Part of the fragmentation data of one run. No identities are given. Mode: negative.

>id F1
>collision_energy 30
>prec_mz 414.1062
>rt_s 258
      M/Z    I(rel)
  96.0083        11
 114.0190        12
 130.0874        79
 186.1214        60
 201.0293        31
 237.1247        34
 272.0950       100
$$$$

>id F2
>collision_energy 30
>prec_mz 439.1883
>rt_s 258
      M/Z    I(rel)
  88.0393        27
 146.0840        15
 218.0999       100
 395.1895        19
 439.1832        15
$$$$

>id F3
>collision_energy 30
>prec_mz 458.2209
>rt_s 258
      M/Z    I(rel)
 200.1030        12
 200.1418         7
 309.1239         7
 342.2145         5
 370.2362         9
 414.2296        15
 428.2072       100
 428.2494        11
 440.2072        12
 458.2162        43
$$$$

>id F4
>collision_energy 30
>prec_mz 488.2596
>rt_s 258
      M/Z    I(rel)
  59.0170        12
 130.0909        27
 144.0773        19
 399.2202        32
 400.2345        53
 414.2246        32
 428.2504        11
 444.2435       100
 470.2440        46
 488.2645        64
$$$$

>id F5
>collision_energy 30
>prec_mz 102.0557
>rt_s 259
      M/Z    I(rel)
  41.9993       100
$$$$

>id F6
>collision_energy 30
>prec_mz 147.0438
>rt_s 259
      M/Z    I(rel)
  45.0034       100
$$$$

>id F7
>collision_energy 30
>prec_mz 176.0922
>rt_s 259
      M/Z    I(rel)
  59.0143       100
$$$$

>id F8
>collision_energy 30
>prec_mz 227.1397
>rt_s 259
      M/Z    I(rel)
 109.0215        17
 114.0575        26
 130.0879       100
 131.0901        55
$$$$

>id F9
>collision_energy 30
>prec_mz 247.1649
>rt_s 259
      M/Z    I(rel)
 130.0879       100
$$$$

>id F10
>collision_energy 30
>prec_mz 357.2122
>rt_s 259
      M/Z    I(rel)
  59.0143        17
 116.0690        73
 130.0893       100
 143.1202        78
 242.1933        26
$$$$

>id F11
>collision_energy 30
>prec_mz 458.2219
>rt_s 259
      M/Z    I(rel)
 200.1055        44
 200.1429        27
 309.1128        17
 396.2215        38
 414.2217        30
 414.2353        59
 428.2080        70
 428.2266       100
 440.2224        15
 458.2270        83
$$$$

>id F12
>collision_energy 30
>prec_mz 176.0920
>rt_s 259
      M/Z    I(rel)
  59.0145       100
$$$$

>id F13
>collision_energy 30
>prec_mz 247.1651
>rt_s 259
      M/Z    I(rel)
 130.0874       100
$$$$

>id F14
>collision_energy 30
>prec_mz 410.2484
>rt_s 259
      M/Z    I(rel)
  59.0132       100
 130.0800         4
 130.0869        16
 176.0914        31
$$$$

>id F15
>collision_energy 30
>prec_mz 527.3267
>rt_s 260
      M/Z    I(rel)
  59.0139        49
 176.0911       100
$$$$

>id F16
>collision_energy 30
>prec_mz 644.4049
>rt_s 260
      M/Z    I(rel)
  59.0144         9
 176.0916       100
$$$$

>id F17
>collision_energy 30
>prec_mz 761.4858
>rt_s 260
      M/Z    I(rel)
 176.0920       100
 293.1708        13
$$$$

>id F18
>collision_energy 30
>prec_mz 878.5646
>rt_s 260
      M/Z    I(rel)
 176.0921       100
 293.1704        59
 410.2462         7
 527.3345         5
$$$$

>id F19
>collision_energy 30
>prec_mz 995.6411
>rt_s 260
      M/Z    I(rel)
 176.0918        72
 293.1720        73
 410.2479        20
 527.3264       100
 644.3848         7
 644.4037        13
$$$$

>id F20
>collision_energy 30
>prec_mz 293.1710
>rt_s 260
      M/Z    I(rel)
  59.0148       100
$$$$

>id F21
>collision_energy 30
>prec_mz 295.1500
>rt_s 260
      M/Z    I(rel)
  59.0131        28
  60.0168        10
  60.9935       100
  61.0175        12
 116.0693        20
$$$$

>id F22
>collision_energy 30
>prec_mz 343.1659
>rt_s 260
      M/Z    I(rel)
  59.0124        56
 130.0863       100
 157.0363        28
 169.1011        22
 201.0186        36
 201.0268        40
 228.1717        34
 299.2061        98
$$$$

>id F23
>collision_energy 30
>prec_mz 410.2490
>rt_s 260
      M/Z    I(rel)
  59.0142       100
 176.0912        20
$$$$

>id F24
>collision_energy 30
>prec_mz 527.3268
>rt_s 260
      M/Z    I(rel)
  59.0139        52
 176.0913       100
$$$$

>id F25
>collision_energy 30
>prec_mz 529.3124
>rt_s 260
      M/Z    I(rel)
  59.0145        33
  60.9938       100
 116.0732         5
 176.0933        37
 177.0959        26
 178.0711        93
 485.2744        26
$$$$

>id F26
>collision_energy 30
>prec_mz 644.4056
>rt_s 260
      M/Z    I(rel)
  59.0143        13
 176.0924       100
$$$$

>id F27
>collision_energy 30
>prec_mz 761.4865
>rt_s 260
      M/Z    I(rel)
  59.0153         4
 176.0915       100
 293.1701        15
$$$$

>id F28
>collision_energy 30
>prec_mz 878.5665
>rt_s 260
      M/Z    I(rel)
 176.0923       100
 293.1713        50
 527.3250         7
$$$$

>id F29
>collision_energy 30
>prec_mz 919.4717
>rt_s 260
      M/Z    I(rel)
 217.0029       100
 293.1613        11
 334.0804        49
 451.1549        13
 568.2397        15
$$$$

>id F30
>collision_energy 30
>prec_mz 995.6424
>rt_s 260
      M/Z    I(rel)
 176.0926        74
 293.1703        76
 410.2454        14
 527.3283       100
 644.4073        18
$$$$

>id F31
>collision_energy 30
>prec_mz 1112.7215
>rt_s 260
      M/Z    I(rel)
 176.0892        18
 176.0952         8
 293.1716        51
 410.2399         8
 410.2601         5
 527.3281       100
 644.4092        97
 761.4864        50
 878.5661        13
$$$$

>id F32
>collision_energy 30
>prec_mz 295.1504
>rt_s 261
      M/Z    I(rel)
  59.0142        77
  60.9939       100
  61.0178         9
  75.0126        29
 116.0709         9
 130.0839        25
$$$$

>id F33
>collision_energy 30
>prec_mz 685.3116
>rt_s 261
      M/Z    I(rel)
 217.0026       100
$$$$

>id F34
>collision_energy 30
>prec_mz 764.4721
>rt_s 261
      M/Z    I(rel)
  59.0147         5
  60.9948         8
 176.0924        29
 178.0719       100
 178.1026        10
 179.0749        22
 293.1793        15
 295.1421        12
 295.1625         9
 296.1603         6
$$$$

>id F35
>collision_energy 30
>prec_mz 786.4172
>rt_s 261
      M/Z    I(rel)
 201.0258       100
 318.1022        46
$$$$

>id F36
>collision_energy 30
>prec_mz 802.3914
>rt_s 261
      M/Z    I(rel)
 217.0051       100
 334.0809        15
$$$$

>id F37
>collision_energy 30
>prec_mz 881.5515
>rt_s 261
      M/Z    I(rel)
 176.0932        39
 177.0902        16
 178.0709       100
 179.0715        46
 295.1511        18
 295.1746        10
 296.1418        26
 411.2454        12
 412.2449        19
 530.3201        26
$$$$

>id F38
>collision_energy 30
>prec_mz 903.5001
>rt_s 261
      M/Z    I(rel)
 201.0250        49
 318.1016       100
 435.1836        18
 552.2577        12
$$$$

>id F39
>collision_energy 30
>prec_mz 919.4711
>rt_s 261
      M/Z    I(rel)
 217.0052       100
 334.0758        26
 334.0871        16
 568.2472        16
$$$$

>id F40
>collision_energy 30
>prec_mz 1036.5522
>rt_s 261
      M/Z    I(rel)
 217.0010        70
 334.0768        82
 451.1455        13
 451.1623        13
 568.2349       100
$$$$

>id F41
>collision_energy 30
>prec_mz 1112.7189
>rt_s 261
      M/Z    I(rel)
 176.0919        25
 293.1691        37
 410.2524         9
 527.3292        88
 644.4088       100
 644.5067         4
 761.4814        53
 878.5695         4
$$$$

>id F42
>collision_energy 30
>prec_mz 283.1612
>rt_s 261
      M/Z    I(rel)
  59.0143        45
  61.9879        12
 130.0861       100
 157.0376         6
 166.0275        19
$$$$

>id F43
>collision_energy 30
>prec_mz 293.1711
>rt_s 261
      M/Z    I(rel)
  59.0144       100
$$$$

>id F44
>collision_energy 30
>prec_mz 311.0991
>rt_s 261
      M/Z    I(rel)
  59.0134       100
$$$$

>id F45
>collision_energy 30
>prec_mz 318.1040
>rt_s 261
      M/Z    I(rel)
  59.0136       100
 157.0343        30
 201.0246        45
$$$$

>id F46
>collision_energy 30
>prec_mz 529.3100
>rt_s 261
      M/Z    I(rel)
  59.0144        24
  60.0167        14
  60.9927        75
 116.0749        15
 134.0790        26
 176.0875        62
 178.0732       100
 178.0994         7
 485.2715        46
 499.2771        16
$$$$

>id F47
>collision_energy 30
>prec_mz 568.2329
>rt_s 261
      M/Z    I(rel)
 217.0033       100
$$$$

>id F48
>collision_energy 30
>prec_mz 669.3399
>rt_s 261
      M/Z    I(rel)
 201.0240       100
$$$$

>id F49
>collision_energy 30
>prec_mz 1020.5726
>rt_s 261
      M/Z    I(rel)
 201.0264        38
 318.1043       100
 435.1806        45
 552.2555        97
 669.3458         4
$$$$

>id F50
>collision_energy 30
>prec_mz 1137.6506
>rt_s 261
      M/Z    I(rel)
 318.1050        56
 435.1675        11
 435.1918        23
 552.2623        74
 669.3299        64
 669.3622         7
 786.4105       100
$$$$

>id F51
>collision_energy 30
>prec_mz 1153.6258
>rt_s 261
      M/Z    I(rel)
 216.9988         9
 217.0195        17
 334.0692        16
 334.0872        27
 568.2266        84
 568.2513        42
 685.3065       100
 685.3329        15
 802.4233        25
$$$$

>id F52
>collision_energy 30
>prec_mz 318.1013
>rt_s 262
      M/Z    I(rel)
  59.0146       100
 157.0332        16
 201.0234        49
$$$$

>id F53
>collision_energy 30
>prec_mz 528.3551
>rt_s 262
      M/Z    I(rel)
  59.0142        62
  60.0199         4
 176.0908       100
 177.0907        35
 484.2903        11
$$$$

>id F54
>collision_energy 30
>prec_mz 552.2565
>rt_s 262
      M/Z    I(rel)
 201.0239       100
$$$$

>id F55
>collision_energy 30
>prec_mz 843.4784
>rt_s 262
      M/Z    I(rel)
  43.2170         4
  43.3149         9
 141.0141       100
 258.0974        49
$$$$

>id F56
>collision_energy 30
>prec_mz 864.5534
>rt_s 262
      M/Z    I(rel)
 279.1524       100
$$$$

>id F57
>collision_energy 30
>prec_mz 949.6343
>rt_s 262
      M/Z    I(rel)
 247.1640       100
 364.2503        51
$$$$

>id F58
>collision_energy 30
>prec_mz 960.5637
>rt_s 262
      M/Z    I(rel)
 141.0133        57
 258.0929       100
$$$$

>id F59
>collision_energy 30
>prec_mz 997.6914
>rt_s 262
      M/Z    I(rel)
 176.0906        35
 178.0709        70
 294.1833        17
 295.1490        48
 412.2221        18
 527.3171        17
 529.3046       100
 646.3862        13
 646.4172        15
 763.4628        13
$$$$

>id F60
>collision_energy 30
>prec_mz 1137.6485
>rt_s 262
      M/Z    I(rel)
 201.0263        41
 318.0980        66
 552.2441        24
 552.2648        87
 669.2496        35
 669.3099        43
 669.3481       100
 786.4353         9
$$$$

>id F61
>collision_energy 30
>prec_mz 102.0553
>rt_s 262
      M/Z    I(rel)
  42.0003       100
$$$$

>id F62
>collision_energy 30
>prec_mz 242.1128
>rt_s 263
      M/Z    I(rel)
 100.0422        22
 130.0856       100
$$$$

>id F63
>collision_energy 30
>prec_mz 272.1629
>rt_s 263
      M/Z    I(rel)
  59.0124        65
 130.0875       100
 212.0805         6
$$$$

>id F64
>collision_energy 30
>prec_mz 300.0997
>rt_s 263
      M/Z    I(rel)
  58.0291        47
  58.0358        21
  78.9579        43
 124.0098         8
 127.0290        55
 139.0324        33
 171.0074        95
 198.0708        49
 224.0298        21
 258.0903       100
$$$$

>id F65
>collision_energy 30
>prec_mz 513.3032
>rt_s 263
      M/Z    I(rel)
 257.1595        11
 272.1569         1
 469.2825         3
 513.3041       100
$$$$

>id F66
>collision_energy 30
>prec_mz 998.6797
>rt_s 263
      M/Z    I(rel)
 176.0943        27
 178.0719        48
 179.0757        20
 295.1466        47
 295.1688        16
 527.3311        11
 529.3039        54
 530.3043       100
 646.3859        39
 647.3959        20
$$$$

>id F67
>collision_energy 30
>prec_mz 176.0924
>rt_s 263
      M/Z    I(rel)
  59.0152       100
$$$$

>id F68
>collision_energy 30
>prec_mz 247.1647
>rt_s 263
      M/Z    I(rel)
 130.0875       100
$$$$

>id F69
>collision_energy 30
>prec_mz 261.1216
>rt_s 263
      M/Z    I(rel)
  88.0393        18
 126.0177         8
 130.0891       100
 144.0658        19
$$$$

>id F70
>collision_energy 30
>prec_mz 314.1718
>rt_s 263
      M/Z    I(rel)
 130.0856        21
 183.1517       100
$$$$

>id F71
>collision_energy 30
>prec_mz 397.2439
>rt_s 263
      M/Z    I(rel)
 114.0610       100
$$$$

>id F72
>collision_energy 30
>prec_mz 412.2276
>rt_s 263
      M/Z    I(rel)
  60.9927       100
$$$$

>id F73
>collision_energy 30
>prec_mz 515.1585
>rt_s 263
      M/Z    I(rel)
 129.0177        79
 171.0236         9
 261.0630         7
 279.0722        18
 323.0974        15
 455.1370       100
 471.2553        41
$$$$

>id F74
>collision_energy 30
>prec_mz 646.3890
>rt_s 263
      M/Z    I(rel)
  60.9929        51
 176.0915        36
 177.0951        35
 178.0711       100
$$$$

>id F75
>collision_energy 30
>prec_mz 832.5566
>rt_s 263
      M/Z    I(rel)
 130.0880         6
 247.1619       100
$$$$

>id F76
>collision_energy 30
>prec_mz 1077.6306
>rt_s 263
      M/Z    I(rel)
 141.0076        12
 141.0231        37
 374.9808       100
 609.3159        25
 609.3304        76
 726.4060        28
1017.6222        66
$$$$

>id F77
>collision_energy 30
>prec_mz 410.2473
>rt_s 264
      M/Z    I(rel)
  59.0128       100
 176.0916        12
 274.9255        11
$$$$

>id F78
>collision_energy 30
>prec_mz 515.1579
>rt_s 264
      M/Z    I(rel)
 129.0191        29
 171.0354         5
 279.0689        18
 323.0923        15
 455.1421       100
 471.2288         5
 471.2562        35
$$$$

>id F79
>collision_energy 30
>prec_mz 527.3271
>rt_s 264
      M/Z    I(rel)
  59.0137        39
 176.0899       100
$$$$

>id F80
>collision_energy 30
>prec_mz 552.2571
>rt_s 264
      M/Z    I(rel)
 201.0271       100
 525.3358        23
$$$$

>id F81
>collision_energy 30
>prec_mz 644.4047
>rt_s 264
      M/Z    I(rel)
  59.0146         8
 176.0907       100
$$$$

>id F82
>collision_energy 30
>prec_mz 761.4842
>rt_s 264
      M/Z    I(rel)
 176.0911       100
 293.1685        10
$$$$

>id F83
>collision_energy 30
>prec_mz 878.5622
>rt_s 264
      M/Z    I(rel)
 176.0903       100
 293.1686        34
 410.2505         6
 527.3355        10
$$$$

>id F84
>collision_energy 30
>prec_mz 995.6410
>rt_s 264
      M/Z    I(rel)
 176.0940        64
 293.1648        86
 410.2385         5
 527.3297       100
 527.4071        16
 644.4210        23
$$$$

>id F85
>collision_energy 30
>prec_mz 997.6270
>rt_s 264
      M/Z    I(rel)
 176.0944         7
 178.0733        50
 295.1372         4
 295.1596        28
 527.3275         6
 529.2772         6
 529.3004       100
 529.3418        34
 646.3853        51
$$$$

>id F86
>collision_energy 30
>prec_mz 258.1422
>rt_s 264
      M/Z    I(rel)
  59.0139       100
  88.0387        19
$$$$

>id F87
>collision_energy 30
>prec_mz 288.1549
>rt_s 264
      M/Z    I(rel)
  84.0486         9
  97.0385         8
 125.0346         9
 130.0872       100
 136.0496        14
 139.0523        34
 141.0304         9
 154.0574        14
 157.1329        19
 226.0363         9
$$$$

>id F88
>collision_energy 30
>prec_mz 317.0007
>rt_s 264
      M/Z    I(rel)
  59.0165        48
 130.0871        20
 159.0171        45
 173.0140        35
 174.9816        12
 217.0006        92
 256.9801       100
$$$$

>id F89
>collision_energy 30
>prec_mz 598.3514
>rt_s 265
      M/Z    I(rel)
 130.0841        18
 247.1645         8
 598.3552       100
$$$$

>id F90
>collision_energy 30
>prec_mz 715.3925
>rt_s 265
      M/Z    I(rel)
 130.0898         1
 715.3991       100
$$$$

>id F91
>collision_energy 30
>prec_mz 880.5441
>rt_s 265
      M/Z    I(rel)
  60.9929        10
 178.0684       100
 295.1510        51
 412.2360        15
 715.3903        13
$$$$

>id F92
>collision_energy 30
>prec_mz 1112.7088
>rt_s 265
      M/Z    I(rel)
 293.1709        62
 527.3235       100
 527.3375        33
 644.4210        74
$$$$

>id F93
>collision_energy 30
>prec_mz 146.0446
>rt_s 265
      M/Z    I(rel)
  42.0011        27
  54.0375        40
  57.0347        21
  84.0096       100
  84.0450        25
$$$$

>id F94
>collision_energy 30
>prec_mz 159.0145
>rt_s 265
      M/Z    I(rel)
  59.0143       100
  97.0265         5
$$$$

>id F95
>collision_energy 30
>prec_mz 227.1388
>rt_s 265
      M/Z    I(rel)
  70.0647        58
 130.0920        40
 131.0918       100
 153.0158        65
$$$$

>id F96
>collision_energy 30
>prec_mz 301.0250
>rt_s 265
      M/Z    I(rel)
  59.0133        30
 115.0207         7
 157.0361         4
 159.0138       100
 201.0284         5
 248.9727        11
$$$$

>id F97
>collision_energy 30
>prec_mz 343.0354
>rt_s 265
      M/Z    I(rel)
  59.0148        45
 130.0900         8
 201.0244       100
 283.2691         6
$$$$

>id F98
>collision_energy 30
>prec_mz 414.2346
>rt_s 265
      M/Z    I(rel)
  96.0079         5
 114.0153         3
 130.0920        43
 186.1215         9
 272.0932        11
 272.0995        30
 283.1487        17
 396.2190        26
 414.2389       100
$$$$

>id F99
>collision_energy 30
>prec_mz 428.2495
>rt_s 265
      M/Z    I(rel)
 116.0724       100
 130.0880        24
 181.0576        14
 186.1292        49
 187.1068        49
 201.0304        51
 258.1507        34
 313.1612        38
 384.2515        63
 411.2229        43
$$$$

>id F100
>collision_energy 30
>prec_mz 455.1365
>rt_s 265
      M/Z    I(rel)
  57.0347        24
  71.0134        13
 111.0071        25
 129.0195       100
$$$$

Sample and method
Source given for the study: Galaxea fascicularis, Clavularia inflata
MS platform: ABI Sciex 6600 TripleTOF
Treatment: heat stress (33 °C)
Material: whole coral holobiont
Time: 72 h
Method: HILIC, negative mode
Sample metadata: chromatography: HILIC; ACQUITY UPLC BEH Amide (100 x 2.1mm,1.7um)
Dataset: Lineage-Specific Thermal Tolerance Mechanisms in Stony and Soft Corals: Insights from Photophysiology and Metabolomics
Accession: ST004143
